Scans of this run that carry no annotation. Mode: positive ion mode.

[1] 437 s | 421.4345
over 25%	95.0564 153.0322
up to 25%	67.0211 81.0389 97.0717 109.0741 123.0911 137.1080 154.0355 419.3434

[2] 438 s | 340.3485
over 25%	340.3480
up to 25%	88.0453 102.0629 116.0801 130.0979 144.1147 158.1317 200.1829 214.1991 338.3330

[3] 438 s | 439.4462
over 25%	81.0385 95.0562 109.0737 123.0910
up to 25%	67.0205 83.0551 97.0715 111.0898 113.0689 137.1080

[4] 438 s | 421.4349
over 25%	153.0322
up to 25%	81.0382 95.0564 97.0723 109.0741 123.0916 137.1085 141.0308 154.0355 419.3437

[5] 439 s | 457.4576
over 25%	81.0385 95.0563 109.0736 123.0911
up to 25%	67.0205 83.0545 97.0720 113.0691 137.1081 403.4240

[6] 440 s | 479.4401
over 25%	479.4399
up to 25%	84.0505 109.0738 121.0744 123.0910 462.4626 476.4160 477.3317 477.3821 477.4245

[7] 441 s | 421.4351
over 25%	153.0323
up to 25%	81.0383 95.0563 97.0724 109.0739 123.0905 125.0351 137.1080 154.0359 419.3447

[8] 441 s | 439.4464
over 25%	81.0389 95.0561 109.0735 123.0909
up to 25%	83.0537 97.0728 137.1093 403.4255 437.1855 437.3817

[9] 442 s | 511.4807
over 25%	95.0563 109.0737 121.0753 135.0926 149.1098 415.4236 416.4277 433.4358
up to 25%	81.0386 476.4422

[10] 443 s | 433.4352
over 25%	81.0382 93.0404 95.0566 107.0579 109.0740 121.0753 135.0927 149.1099 406.4358 415.4243

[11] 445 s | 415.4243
over 25%	81.0387 93.0399 95.0564 121.0754 135.0927 149.1096 415.4232
up to 25%	107.0579 109.0743 413.4481

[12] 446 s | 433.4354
over 25%	81.0386 93.0405 95.0563 107.0582 109.0736 121.0750 135.0926 149.1096 415.4243
up to 25%	406.4356

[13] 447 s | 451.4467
over 25%	93.0407 95.0565 107.0575 109.0741 121.0753 135.0927 149.1104 187.0182 415.4231 432.4506

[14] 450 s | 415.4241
over 25%	81.0384 93.0408 95.0560 121.0750 135.0926 212.2207 240.2541 412.4466 413.4489 415.4254

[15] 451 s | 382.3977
over 25%	382.3965
up to 25%	83.0544 102.0633 312.3147 313.3204 326.3284 340.3478 341.3511 354.3657 380.3789

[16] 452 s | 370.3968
over 25%	370.3966
up to 25%	352.3849 353.3889 354.3881 368.3809 368.4135

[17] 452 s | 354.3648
over 25%	354.3647
up to 25%	74.0305 85.0708 88.0451 102.0642 116.0807 130.0980 352.2056 352.3474 352.3827

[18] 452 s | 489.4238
over 25%	487.4083 489.4241
up to 25%	453.3880

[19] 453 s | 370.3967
over 25%	370.3963
up to 25%	352.3853 353.3887 354.3899 368.3800 368.4164

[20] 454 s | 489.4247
over 25%	487.4088 489.4242

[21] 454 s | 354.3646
over 25%	354.3648
up to 25%	71.0527 74.0276 85.0709 312.3505 313.3534 352.3493

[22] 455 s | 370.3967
over 25%	370.3964
up to 25%	352.3859 353.3884 368.3810 368.4169

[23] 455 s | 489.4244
over 25%	487.4087 489.4242

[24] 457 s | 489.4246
over 25%	487.4085 489.4239

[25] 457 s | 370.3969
over 25%	370.3963
up to 25%	352.3850 353.3887 368.3814 368.4168

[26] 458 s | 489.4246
over 25%	487.4087 489.4240

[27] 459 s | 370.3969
over 25%	370.3965
up to 25%	352.3855 353.3889 368.3804 368.4123

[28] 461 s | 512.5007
over 25%	95.0568 109.0738 121.0751 135.0928 149.1092 256.2505 415.4236 432.4528 433.4402 510.5186

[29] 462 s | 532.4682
over 25%	532.4679
up to 25%	123.0927 392.3426 458.3987 460.4016 469.3724 529.3366 529.4525 529.5149 530.4537

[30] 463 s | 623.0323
over 25%	477.9852 540.0035 558.0143 623.0305
up to 25%	331.9449 393.9634 413.9707 415.9665 455.9838 475.9906

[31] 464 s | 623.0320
over 25%	477.9861 540.0043 558.0136 623.0307
up to 25%	393.9645 413.9727 415.9669 455.9822 475.9904 541.0060

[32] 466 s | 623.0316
over 25%	477.9854 540.0048 558.0164 623.0314
up to 25%	331.9428 393.9631 413.9730 415.9658 455.9823 475.9900

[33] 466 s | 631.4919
over 25%	629.3728 631.4916
up to 25%	313.2605 319.2137 375.2439 628.4970 629.5124

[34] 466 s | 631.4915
over 25%	629.3722 631.4913
up to 25%	313.2631 319.2136 375.2455 629.5131

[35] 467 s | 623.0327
over 25%	477.9853 540.0043 558.0157 623.0315
up to 25%	331.9441 393.9644 415.9671 455.9831 475.9905 620.4946

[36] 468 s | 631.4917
over 25%	629.3729 631.4917
up to 25%	313.2643 319.2142 320.2171 375.2422 474.3090 530.3787 586.4369 629.5156

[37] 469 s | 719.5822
over 25%	719.5812
up to 25%	131.0583 159.0934 248.0735 397.3561 411.3590 615.5007 716.5652 717.4276 717.5572

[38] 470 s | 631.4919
over 25%	629.3732 631.4921
up to 25%	313.2652 319.2139 320.2192 375.2455 474.3115 530.3734 586.4396 629.5119

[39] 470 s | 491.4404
over 25%	489.4242 491.4413
up to 25%	81.0368 123.0904 393.3529 411.3688 453.3766 470.4330 488.4222 489.3090

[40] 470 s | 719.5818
over 25%	719.5806
up to 25%	109.0770 123.0210 193.1033 251.1107 491.4548 615.4968 716.5710 717.4165 717.5680

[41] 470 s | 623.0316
over 25%	477.9867 540.0036 558.0146 623.0303
up to 25%	393.9636 413.9680 415.9672 455.9824 475.9875 620.4952

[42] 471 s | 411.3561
over 25%	212.2212 240.2546 296.3189 340.3493 411.3546
up to 25%	135.0938 149.1100 156.1528 175.0907 394.4339

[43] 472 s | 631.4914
over 25%	631.4927
up to 25%	319.2141 320.2191 375.2425 474.3098 530.3736 586.4339 629.3728 629.4768 629.5151

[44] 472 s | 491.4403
over 25%	489.4232 491.4395
up to 25%	109.0749 123.0924 410.3721 415.4183 453.3803 488.4355 489.2427 489.3114

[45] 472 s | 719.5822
over 25%	719.5808
up to 25%	193.1047 207.0842 231.1525 411.3531 491.4588 551.3288 716.5735 717.5367 717.5695

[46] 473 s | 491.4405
over 25%	489.4239 491.4393
up to 25%	109.0743 121.0747 123.0911 149.1096 411.3544 453.3759 454.3685 488.4426

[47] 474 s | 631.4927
over 25%	474.3098 530.3723 586.4361 631.4905
up to 25%	319.2138 418.2457 475.3140 531.3795 587.4415 629.5119

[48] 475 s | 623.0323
over 25%	477.9846 540.0042 558.0153 623.0331
up to 25%	331.9452 393.9644 413.9705 455.9831 475.9909 541.0050

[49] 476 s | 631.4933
over 25%	418.2435 474.3095 475.3105 530.3735 531.3781 586.4379 587.4440 629.4734 629.5163 631.4896

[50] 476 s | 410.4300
over 25%	410.4298
up to 25%	156.1519 158.1328 175.0920 212.2206 240.2529 296.3189 340.3487 341.3527 368.3799

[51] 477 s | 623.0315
over 25%	477.9854 540.0046 558.0158 623.0306
up to 25%	331.9441 393.9645 413.9711 455.9838 475.9882 541.0070

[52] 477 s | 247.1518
over 25%	124.0617 148.0638
up to 25%	107.0320 125.0639 165.0928

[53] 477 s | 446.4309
over 25%	428.4200 429.4234
up to 25%	430.4302 432.4525 444.4152 446.4297

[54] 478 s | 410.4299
over 25%	410.4294
up to 25%	109.0376 156.1517 158.1322 212.2193 240.2551 296.3200 340.3487 341.3526 368.3800

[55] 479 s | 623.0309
over 25%	477.9853 540.0042 558.0155 623.0316
up to 25%	331.9458 393.9653 413.9749 415.9659 455.9836 475.9911

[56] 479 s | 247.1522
over 25%	124.0611
up to 25%	107.0335 125.0638 148.0648 165.0920

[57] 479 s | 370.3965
over 25%	368.3808 370.3957
up to 25%	352.3846 353.3895

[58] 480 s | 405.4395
over 25%	69.0372 83.0541 85.0703 97.0723 111.0889 340.3484
up to 25%	84.0585 98.0758 125.1073 368.3841

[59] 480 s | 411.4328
over 25%	340.3487 411.4331
up to 25%	102.0624 109.0371 156.1537 212.2205 240.2550 296.3221 341.3535 368.3809

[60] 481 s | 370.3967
over 25%	368.3806 370.3963
up to 25%	352.3855 353.3889

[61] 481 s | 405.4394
over 25%	69.0366 83.0545 97.0724 111.0897
up to 25%	71.0524 85.0705 98.0754 125.1082 340.3488 368.3801

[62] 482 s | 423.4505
over 25%	69.0364 83.0545 97.0723 111.0903
up to 25%	71.0534 95.0567 109.0735 125.1071 170.1697 296.3179

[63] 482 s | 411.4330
over 25%	97.0359 109.0373 156.1532 212.2200 240.2536 296.3196 340.3471 368.3802 411.4336
up to 25%	394.4344

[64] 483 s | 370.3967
over 25%	368.3807 370.3964
up to 25%	352.3852 353.3881

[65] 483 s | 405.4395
over 25%	69.0363 83.0544 97.0723 111.0897
up to 25%	71.0527 84.0574 85.0707 95.0567 98.0767 125.1074

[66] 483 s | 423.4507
over 25%	69.0364 83.0547 97.0720 111.0897
up to 25%	85.0703 95.0563 109.0741 125.1063 170.1705 296.3194

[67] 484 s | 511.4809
over 25%	111.0532 432.4504 433.4375 434.4400 458.4317 476.4417 477.4471
up to 25%	85.0346 121.0754 135.0926

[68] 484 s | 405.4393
over 25%	69.0366 83.0544 97.0719 111.0900
up to 25%	71.0526 84.0572 85.0702 98.0764 112.0915 125.1070

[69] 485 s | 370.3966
over 25%	368.3811 370.3964
up to 25%	352.3854 353.3897

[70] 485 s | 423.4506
over 25%	83.0541 97.0721 111.0889
up to 25%	69.0368 85.0705 95.0569 98.0755 170.1693 296.3228 421.2384

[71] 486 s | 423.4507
over 25%	69.0366 83.0542 97.0723 111.0899
up to 25%	71.0527 85.0710 95.0568 109.0735 170.1693 421.2190

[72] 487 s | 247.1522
over 25%	124.0616 148.0631
up to 25%	107.0326 125.0658 165.0923 189.0939

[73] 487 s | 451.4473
over 25%	432.4531 433.4563 434.3752
up to 25%	95.0557 109.0733 430.4245 435.3787 436.3760 448.4479 449.2457

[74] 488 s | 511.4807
over 25%	111.0539 256.2487 283.2513 432.4513 433.4377 434.4406 458.4318 476.4431 477.4452
up to 25%	135.0923

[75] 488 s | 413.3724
over 25%	97.0357 109.0374 156.1534 212.2210 240.2551 296.3169 394.4335 410.4317 411.4316 413.3718

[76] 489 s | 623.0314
over 25%	477.9850 540.0031 558.0135 623.0322
up to 25%	393.9649 413.9688 415.9686 455.9839 475.9867 541.0112

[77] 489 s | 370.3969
over 25%	370.3967
up to 25%	58.0321 85.0707 352.3847 353.3885 368.3819 368.4175

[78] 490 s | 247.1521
over 25%	124.0614 148.0644
up to 25%	107.0316 125.0649 165.0926

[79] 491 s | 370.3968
over 25%	370.3965
up to 25%	58.0312 71.0531 352.3857 353.3886 354.3914 368.4180

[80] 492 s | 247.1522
over 25%	124.0612
up to 25%	107.0321 125.0646 148.0645 149.0679 165.0928 189.0938

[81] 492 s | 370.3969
over 25%	370.3966
up to 25%	352.3849 353.3889 368.4164

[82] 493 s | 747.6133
over 25%	747.6139
up to 25%	101.0409 299.1538 335.1741 370.3968 491.3712 744.5543 744.6042 745.4023 745.5932

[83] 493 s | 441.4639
over 25%	69.0363 83.0546 97.0725 111.0897 184.1866 212.2213 268.2884 296.3199 422.4643 428.4177

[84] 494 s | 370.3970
over 25%	370.3966
up to 25%	85.0714 352.3854 353.3879 354.3906 368.4174

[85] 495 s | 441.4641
over 25%	83.0547 97.0723 111.0903 184.1868 212.2214 268.2876 296.3191 428.4214
up to 25%	69.0367 422.4643

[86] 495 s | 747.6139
over 25%	747.6123
up to 25%	231.1215 255.1193 370.3956 467.3687 489.3566 744.5836 745.5962

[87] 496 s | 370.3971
over 25%	370.3965
up to 25%	71.0529 352.3860 353.3891 354.3958 368.4168

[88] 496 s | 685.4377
over 25%	685.4371

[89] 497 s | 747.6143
over 25%	747.6143
up to 25%	83.0295 87.0272 370.4021 495.2649 551.3300 607.3935 687.4458 744.5635 745.5931

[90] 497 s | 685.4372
over 25%	685.4373

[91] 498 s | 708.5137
over 25%	495.2633 496.2655 551.3276 552.3298 607.3912 608.3951 663.4547 664.4578
up to 25%	439.1984 705.6018

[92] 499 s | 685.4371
over 25%	685.4370

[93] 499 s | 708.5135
over 25%	495.2624 551.3270 552.3303 607.3904 608.3944 663.4542 664.4575
up to 25%	439.1989 496.2672 705.5999

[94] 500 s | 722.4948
over 25%	685.4371 686.4407
up to 25%	495.2630 496.2664 551.3273 552.3312 607.3912 608.3938 663.4547 664.4577

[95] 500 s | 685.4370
over 25%	685.4368

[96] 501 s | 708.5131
over 25%	495.2624 496.2671 551.3262 552.3297 607.3906 608.3936 663.4544 664.4575
up to 25%	439.1991 705.5998

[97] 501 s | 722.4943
over 25%	551.3268 685.4365 686.4401
up to 25%	495.2628 496.2661 552.3303 607.3901 608.3939 663.4537 664.4576

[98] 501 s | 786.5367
over 25%	124.0615 495.2621 551.3274 607.3902
up to 25%	125.0615 496.2662 552.3286 608.3932 663.4542 664.4577

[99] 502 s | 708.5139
over 25%	495.2628 496.2670 551.3270 552.3301 607.3896 608.3937 663.4540 664.4589
up to 25%	439.1989 705.6023

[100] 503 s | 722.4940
over 25%	495.2625 551.3265 607.3909 685.4365 686.4406
up to 25%	496.2659 552.3306 608.3931 663.4530 664.4582

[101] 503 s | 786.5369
over 25%	124.0613 495.2615 551.3268 607.3900
up to 25%	125.0605 496.2682 552.3306 608.3948 663.4536 664.4584

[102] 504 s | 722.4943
over 25%	495.2628 551.3268 607.3907 685.4370 686.4405
up to 25%	496.2670 552.3308 608.3944 663.4539 664.4576

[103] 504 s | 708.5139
over 25%	495.2635 496.2664 551.3271 552.3303 607.3917 608.3939 663.4539 664.4587
up to 25%	439.2000 705.6022

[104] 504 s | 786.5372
over 25%	124.0614 495.2639 551.3267 607.3909
up to 25%	125.0609 496.2674 552.3303 608.3939 663.4539 664.4595

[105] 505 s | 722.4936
over 25%	495.2627 551.3270 607.3909 685.4366 686.4404
up to 25%	496.2657 552.3303 608.3929 663.4545 664.4581

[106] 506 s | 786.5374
over 25%	124.0613 495.2635 551.3276 607.3905 663.4539
up to 25%	125.0618 496.2667 552.3314 608.3949 664.4568

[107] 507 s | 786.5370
over 25%	124.0616 495.2633 551.3266 607.3903 663.4544
up to 25%	125.0625 496.2661 552.3304 608.3936 664.4587

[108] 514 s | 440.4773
over 25%	438.4623 440.4756
up to 25%	184.1869 212.2201 240.2544 268.2878 296.3195 297.3223 368.3819 422.4671

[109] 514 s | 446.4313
over 25%	428.4188 429.4232
up to 25%	430.4253 432.4510 444.4159 446.4312

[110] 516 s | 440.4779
over 25%	438.4620 440.4782
up to 25%	184.1872 212.2214 240.2533 268.2856 296.3184 297.3255 368.3826 422.4667

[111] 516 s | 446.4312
over 25%	428.4196 429.4245
up to 25%	430.4250 432.4532 444.4161 446.4291

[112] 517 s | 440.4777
over 25%	438.4618 440.4764
up to 25%	184.1860 212.2215 240.2545 268.2854 296.3204 297.3238 368.3825 422.4668

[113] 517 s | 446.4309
over 25%	428.4194 429.4222
up to 25%	430.4240 432.4500 444.4166 446.4322

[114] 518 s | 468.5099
over 25%	212.2200 296.3201 468.5100
up to 25%	240.2543 268.2871 297.3221 407.4221 450.4953 451.5054 466.4918

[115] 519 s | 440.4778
over 25%	438.4626 440.4769
up to 25%	184.1873 212.2211 240.2519 268.2864 296.3211 368.3806 369.3863 422.4649

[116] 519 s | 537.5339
over 25%	282.2672
up to 25%	256.2500 268.2877 281.2823 283.2702 284.2818 296.3194 299.2932 300.2980 311.2821

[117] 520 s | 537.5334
over 25%	282.2669
up to 25%	256.2492 281.2832 283.2696 284.2802 296.3191 299.2942 300.2986 311.2855 534.4690

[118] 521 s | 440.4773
over 25%	296.3193 438.4623 438.4933 440.4774
up to 25%	184.1865 212.2200 240.2526 268.2858 368.3781 422.4691

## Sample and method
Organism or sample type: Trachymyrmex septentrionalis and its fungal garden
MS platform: impact HD
Latitude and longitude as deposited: 34.93 N, 79.36 W
Material: fungus garden
Extract: dichloromethane:methanol 2:1
Study: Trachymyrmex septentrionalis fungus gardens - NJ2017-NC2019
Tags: Trachymyrmex septentrionalis, Fungus garden, Fungus-growing ants
Accession: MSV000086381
